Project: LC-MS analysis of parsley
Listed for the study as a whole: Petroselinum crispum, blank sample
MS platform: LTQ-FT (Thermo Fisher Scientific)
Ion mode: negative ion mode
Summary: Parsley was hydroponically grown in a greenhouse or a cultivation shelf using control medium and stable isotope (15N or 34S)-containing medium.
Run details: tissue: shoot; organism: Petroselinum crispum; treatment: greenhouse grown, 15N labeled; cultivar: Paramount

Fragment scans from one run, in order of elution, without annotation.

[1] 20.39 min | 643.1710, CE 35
(303.1183,10)|(321.0241,10)|(437.1607,3)|(479.2124,23)|(497.1544,11)|(539.2026,32)|(625.0825,100)

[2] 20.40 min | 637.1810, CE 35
(299.0320,3)|(308.1936,3)|(341.3784,5)|(351.2403,3)|(475.5137,11)|(490.4467,4)|(503.2316,100)|(503.9578,5)|(506.5153,3)|(517.2234,7)|(548.6203,3)|(555.2508,6)|(618.7763,5)

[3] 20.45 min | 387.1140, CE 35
(341.1669,100)

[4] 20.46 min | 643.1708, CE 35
(303.1265,11)|(321.0154,8)|(437.1139,4)|(479.2543,23)|(497.1453,8)|(539.2366,38)|(625.0928,100)

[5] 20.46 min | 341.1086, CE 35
(100.9339,7)|(113.0157,14)|(118.9789,19)|(130.9368,6)|(143.0389,26)|(149.0200,4)|(160.9547,20)|(179.0041,100)|(281.0954,3)|(294.9816,31)

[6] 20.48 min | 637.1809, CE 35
(192.8875,3)|(295.3026,3)|(371.2142,15)|(497.1631,4)|(503.1384,100)|(507.3237,5)|(517.2131,4)

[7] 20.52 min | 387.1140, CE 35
(341.1132,100)

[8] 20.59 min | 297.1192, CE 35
(89.0222,10)|(96.8801,2)|(100.9513,17)|(113.0272,17)|(117.0006,5)|(118.9813,12)|(125.0811,2)|(130.9879,6)|(135.0282,100)|(143.0154,16)|(159.0171,6)|(161.0361,38)|(178.9364,18)

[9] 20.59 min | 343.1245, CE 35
(297.0848,100)

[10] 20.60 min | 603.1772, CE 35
(317.1425,3)|(339.1958,2)|(361.1699,3)|(379.2361,3)|(393.2014,3)|(411.1500,10)|(439.2609,4)|(471.1447,37)|(493.2170,3)|(511.2177,4)|(525.2272,23)|(543.1265,100)|(571.3003,6)

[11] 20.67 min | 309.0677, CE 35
(129.0869,9)|(145.0483,9)|(161.0305,11)|(179.1730,8)|(181.0870,10)|(213.1997,6)|(257.0959,90)|(275.0897,100)|(290.2899,8)|(291.1287,59)

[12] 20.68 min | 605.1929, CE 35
(215.0066,3)|(245.0171,3)|(247.0615,3)|(265.0756,16)|(283.1805,12)|(317.1521,6)|(329.1055,3)|(397.2102,7)|(415.1744,18)|(485.3075,4)|(511.2476,3)|(529.2820,3)|(544.1789,5)|(545.0815,2)|(573.2278,100)|(587.2743,4)

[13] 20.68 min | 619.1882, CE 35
(309.2234,12)|(317.1735,3)|(393.2097,2)|(411.2242,8)|(429.1102,100)|(453.2100,6)|(471.1590,33)|(493.1042,2)|(525.1900,10)|(543.1943,58)|(569.2318,6)|(575.3233,7)|(587.2630,96)|(601.2553,24)

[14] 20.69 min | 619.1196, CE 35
(309.2155,7)|(317.1884,3)|(393.1336,3)|(411.1613,8)|(429.1941,96)|(453.2028,7)|(471.1528,36)|(525.1994,9)|(543.2400,58)|(569.2765,5)|(575.2204,6)|(587.2105,100)|(601.2645,29)

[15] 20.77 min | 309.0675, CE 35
(129.1279,11)|(145.1097,11)|(161.0488,12)|(179.0486,10)|(181.0325,10)|(213.1872,6)|(215.0422,3)|(256.2286,9)|(257.1787,95)|(275.1835,100)|(290.3573,10)|(291.1983,65)

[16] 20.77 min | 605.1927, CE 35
(205.0676,2)|(215.1142,4)|(263.0956,2)|(265.0443,12)|(283.0203,14)|(317.1622,6)|(329.1647,4)|(397.2165,8)|(415.2010,14)|(472.2496,3)|(511.3224,3)|(529.2656,3)|(545.2555,6)|(555.1175,2)|(573.1766,100)|(587.1945,3)

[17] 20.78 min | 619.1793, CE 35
(309.1314,3)|(317.1173,3)|(393.0992,3)|(411.3191,7)|(429.1846,88)|(453.1451,7)|(471.2871,35)|(493.2652,2)|(525.2996,6)|(543.2617,51)|(569.1708,8)|(575.1452,8)|(587.2717,100)|(601.1874,29)

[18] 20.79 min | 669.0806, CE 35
(277.2133,2)|(309.2396,2)|(487.4323,3)|(545.1035,100)|(651.1496,3)

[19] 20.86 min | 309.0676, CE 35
(129.0876,11)|(145.0681,10)|(146.8604,2)|(161.0810,9)|(173.0202,2)|(179.0639,9)|(180.9777,9)|(187.1417,2)|(213.1529,6)|(214.9774,3)|(256.0668,5)|(257.0685,99)|(275.1932,100)|(290.0208,7)|(291.1534,67)

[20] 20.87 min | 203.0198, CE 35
(69.0328,38)|(70.9938,3)|(72.9561,10)|(79.0560,5)|(85.1189,3)|(86.9684,12)|(96.9963,100)|(98.8993,4)|(113.0040,4)|(115.0598,36)|(117.0375,4)|(123.0741,4)|(129.0680,10)|(140.8703,78)|(157.0742,11)|(159.0698,17)|(184.9798,17)

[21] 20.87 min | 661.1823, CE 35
(411.0677,3)|(453.2651,10)|(471.2405,50)|(495.0165,6)|(507.2994,2)|(513.1536,23)|(535.1882,2)|(541.1947,3)|(567.2437,9)|(585.2914,36)|(601.1779,8)|(611.3975,2)|(619.2094,12)|(629.1732,100)|(643.2023,24)

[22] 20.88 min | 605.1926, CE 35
(265.0330,14)|(283.2224,17)|(317.1785,3)|(397.1984,4)|(415.2186,9)|(471.0527,4)|(485.1879,4)|(507.2508,3)|(555.2557,2)|(561.1982,2)|(573.1992,100)|(586.8525,6)|(587.4568,5)

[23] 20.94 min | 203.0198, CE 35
(68.8975,40)|(72.9734,11)|(79.0231,6)|(85.0763,2)|(87.0248,13)|(97.0376,100)|(98.8941,4)|(111.0509,3)|(112.9746,5)|(114.9929,34)|(116.9467,5)|(128.9435,9)|(140.9115,80)|(157.0563,5)|(159.0275,12)|(185.0337,18)

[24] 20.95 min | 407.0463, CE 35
(191.0902,4)|(191.8128,2)|(198.8652,3)|(203.0539,41)|(233.1045,9)|(259.1084,2)|(275.1329,14)|(277.2823,2)|(302.9908,100)|(309.1594,6)|(344.9666,3)|(360.8785,2)|(388.0735,2)|(389.0226,61)

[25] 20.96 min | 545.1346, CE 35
(203.1030,100)|(211.0560,5)|(333.0450,39)|(352.7509,5)|(363.0062,5)|(381.2726,4)|(413.1646,20)|(413.9625,3)|(431.1187,21)|(445.1941,2)|(447.0455,7)|(457.2137,4)|(459.2792,4)|(461.1432,3)|(483.4083,4)|(514.7864,3)|(527.2591,4)|(536.2464,5)

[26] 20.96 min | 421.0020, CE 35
(190.9609,100)|(317.1342,4)|(402.3991,5)|(403.0786,5)

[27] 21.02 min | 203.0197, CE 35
(69.0064,42)|(70.9852,3)|(72.9604,10)|(79.0737,5)|(85.0531,4)|(86.9962,12)|(97.0140,100)|(99.0262,5)|(112.9600,6)|(114.8883,36)|(116.9743,5)|(123.0656,3)|(129.0383,11)|(140.9939,86)|(157.1136,6)|(159.0547,15)|(184.9304,18)

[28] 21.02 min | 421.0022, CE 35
(191.0324,100)|(317.0154,4)|(403.1166,6)

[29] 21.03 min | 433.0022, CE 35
(191.0483,100)|(202.9871,8)|(329.0208,15)|(415.0472,18)

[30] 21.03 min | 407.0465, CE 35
(191.1345,4)|(192.9100,2)|(198.8136,3)|(203.0261,14)|(232.9556,34)|(275.1422,7)|(285.1179,5)|(303.0844,100)|(346.9611,2)|(371.0859,3)|(389.0412,85)

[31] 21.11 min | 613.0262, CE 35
(402.9850,2)|(421.0721,100)

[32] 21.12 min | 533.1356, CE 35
(191.1616,100)|(203.0078,16)|(306.6816,53)|(327.2726,13)|(358.8205,18)|(435.5319,32)|(442.7000,34)|(514.8884,31)

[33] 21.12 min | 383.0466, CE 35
(161.1905,4)|(191.2100,3)|(203.2471,7)|(208.0835,3)|(233.1772,3)|(279.1687,7)|(311.0547,4)|(316.8320,3)|(323.0777,28)|(337.1051,14)|(341.2022,100)|(365.1596,13)

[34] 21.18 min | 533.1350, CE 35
(190.7897,68)|(307.1245,25)|(403.1670,41)|(427.0238,100)|(435.2622,74)|(442.8973,27)|(445.9437,46)|(486.9743,77)

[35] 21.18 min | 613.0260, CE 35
(403.2148,4)|(421.0164,100)

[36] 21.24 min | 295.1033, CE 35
(87.0598,3)|(88.8871,4)|(100.9432,8)|(113.0293,5)|(115.0223,13)|(118.9413,6)|(131.0042,3)|(132.9470,100)|(175.0889,5)|(187.0852,2)

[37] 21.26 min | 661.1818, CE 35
(411.2277,3)|(435.1063,5)|(453.2051,5)|(471.1938,76)|(495.2087,7)|(513.1904,21)|(567.2715,15)|(585.3185,40)|(601.3102,10)|(619.2090,12)|(629.2813,100)|(643.2173,31)

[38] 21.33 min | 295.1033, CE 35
(86.9616,3)|(88.9488,3)|(101.0020,8)|(113.0157,6)|(115.0299,15)|(118.9949,6)|(133.0143,100)|(142.9629,4)|(160.9770,2)|(175.0161,5)|(187.0028,4)

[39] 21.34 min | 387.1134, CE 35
(153.0273,4)|(225.0162,6)|(341.1550,100)

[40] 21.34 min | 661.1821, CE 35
(403.0468,3)|(411.1702,4)|(435.2745,3)|(453.2124,5)|(471.2459,72)|(495.2851,5)|(513.3180,16)|(567.1699,12)|(585.2628,39)|(587.0697,2)|(601.3127,13)|(611.3240,4)|(619.1386,7)|(629.1874,100)|(643.0797,29)

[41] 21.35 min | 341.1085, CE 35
(100.9507,3)|(113.0144,19)|(118.9939,14)|(124.9952,3)|(130.8885,11)|(143.0452,19)|(148.8933,7)|(160.9665,25)|(173.0716,2)|(178.9380,100)|(295.1980,23)|(313.2637,3)|(323.0848,5)

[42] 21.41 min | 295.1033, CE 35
(87.0656,3)|(88.9113,4)|(101.0310,9)|(112.9744,7)|(115.0480,16)|(118.9308,7)|(131.0135,2)|(132.9624,100)|(160.9742,2)|(175.1028,3)|(187.0494,5)

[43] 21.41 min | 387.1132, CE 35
(153.1013,6)|(197.0440,2)|(225.1027,7)|(266.9764,2)|(341.1479,100)

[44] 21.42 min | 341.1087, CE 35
(101.0576,3)|(113.0561,18)|(118.9434,19)|(130.9223,8)|(143.0258,17)|(149.0204,5)|(160.9281,23)|(173.0854,3)|(179.0871,100)|(265.2226,3)|(295.1375,31)|(296.7896,3)|(322.9385,5)

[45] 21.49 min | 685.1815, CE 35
(303.0281,6)|(321.0850,10)|(345.0881,5)|(363.3123,2)|(521.1788,23)|(537.3102,2)|(539.2044,6)|(581.2156,30)|(625.1072,30)|(643.3907,2)|(667.0706,100)

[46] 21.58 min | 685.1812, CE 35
(217.1293,3)|(303.2130,4)|(321.0695,6)|(344.8988,4)|(362.9747,6)|(521.1855,17)|(539.0179,8)|(581.1868,16)|(625.1758,21)|(667.1970,100)

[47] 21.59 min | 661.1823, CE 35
(436.0461,5)|(452.6796,5)|(453.8383,9)|(471.2061,35)|(472.2144,52)|(480.0038,5)|(513.1754,6)|(536.0149,10)|(540.2136,6)|(568.2621,15)|(570.6102,6)|(585.5475,26)|(586.3045,43)|(602.2835,8)|(620.3549,10)|(629.2813,30)|(630.3232,100)|(644.2335,44)

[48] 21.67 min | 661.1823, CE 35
(358.8745,2)|(411.1214,6)|(429.2169,3)|(435.1099,4)|(453.1768,7)|(471.2712,70)|(495.2151,9)|(513.2585,20)|(525.0692,2)|(567.2360,9)|(585.2288,41)|(601.1551,12)|(611.1420,3)|(617.2762,3)|(619.1554,6)|(629.2438,100)|(643.1780,26)

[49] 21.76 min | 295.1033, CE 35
(85.0168,4)|(87.0663,4)|(89.0684,32)|(100.9709,46)|(113.0694,38)|(115.0129,53)|(118.9570,59)|(124.9803,4)|(130.9402,10)|(133.0564,100)|(143.0824,14)|(161.0809,8)|(175.1993,5)|(179.0445,6)|(187.0646,5)|(249.1666,13)|(251.1385,14)|(277.1931,5)

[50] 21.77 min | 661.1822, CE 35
(411.3558,7)|(429.2311,3)|(453.1431,6)|(471.2164,76)|(495.3700,5)|(507.1813,3)|(513.1971,13)|(567.2853,11)|(583.3541,2)|(585.2727,49)|(601.2997,12)|(611.3793,4)|(617.0678,3)|(619.3169,12)|(629.2104,100)|(643.1885,28)

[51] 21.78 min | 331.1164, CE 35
(313.1212,100)

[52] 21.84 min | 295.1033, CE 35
(87.0130,4)|(88.9643,15)|(97.0101,7)|(101.0281,26)|(112.8935,37)|(115.0597,40)|(118.9349,41)|(131.0224,6)|(132.9541,100)|(142.9813,8)|(149.0269,3)|(161.0694,8)|(174.8668,10)|(179.2276,5)|(235.1615,5)|(249.0088,13)|(251.0862,23)|(277.1635,6)

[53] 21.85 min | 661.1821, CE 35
(393.2547,2)|(403.0644,3)|(411.3115,5)|(434.9759,5)|(453.1856,5)|(471.2770,65)|(495.3290,3)|(507.2784,2)|(513.2252,19)|(567.3197,9)|(569.0931,3)|(585.2102,33)|(601.2625,9)|(611.1214,2)|(617.1008,2)|(619.1387,12)|(629.1638,100)|(643.2368,31)

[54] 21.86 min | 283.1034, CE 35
(237.0378,100)|(249.1035,2)|(268.1710,15)

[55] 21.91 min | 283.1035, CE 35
(237.0785,100)|(249.0558,2)|(268.1346,12)

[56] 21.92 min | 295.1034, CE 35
(89.0115,23)|(100.9255,36)|(112.9965,25)|(114.9759,27)|(118.9484,44)|(131.0046,10)|(132.9669,100)|(142.8706,11)|(148.9549,4)|(161.0136,8)|(175.0207,5)|(179.0388,6)|(187.0514,5)|(191.2219,4)|(223.2092,5)|(248.9952,16)|(251.0990,26)|(277.0130,14)

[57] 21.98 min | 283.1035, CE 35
(237.1595,100)|(268.0957,10)

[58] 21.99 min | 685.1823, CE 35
(321.0053,3)|(345.0709,8)|(363.0056,4)|(479.2475,2)|(496.9790,5)|(503.1968,3)|(521.1978,25)|(538.9261,8)|(581.1788,20)|(625.2181,21)|(643.2200,2)|(667.1172,100)

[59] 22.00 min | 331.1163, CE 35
(313.2147,100)

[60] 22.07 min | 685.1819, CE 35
(303.0264,3)|(321.1761,6)|(345.0817,3)|(363.0951,6)|(479.2252,4)|(521.1431,19)|(536.9146,2)|(538.9852,5)|(581.1817,21)|(609.1258,3)|(625.2794,13)|(667.0755,100)
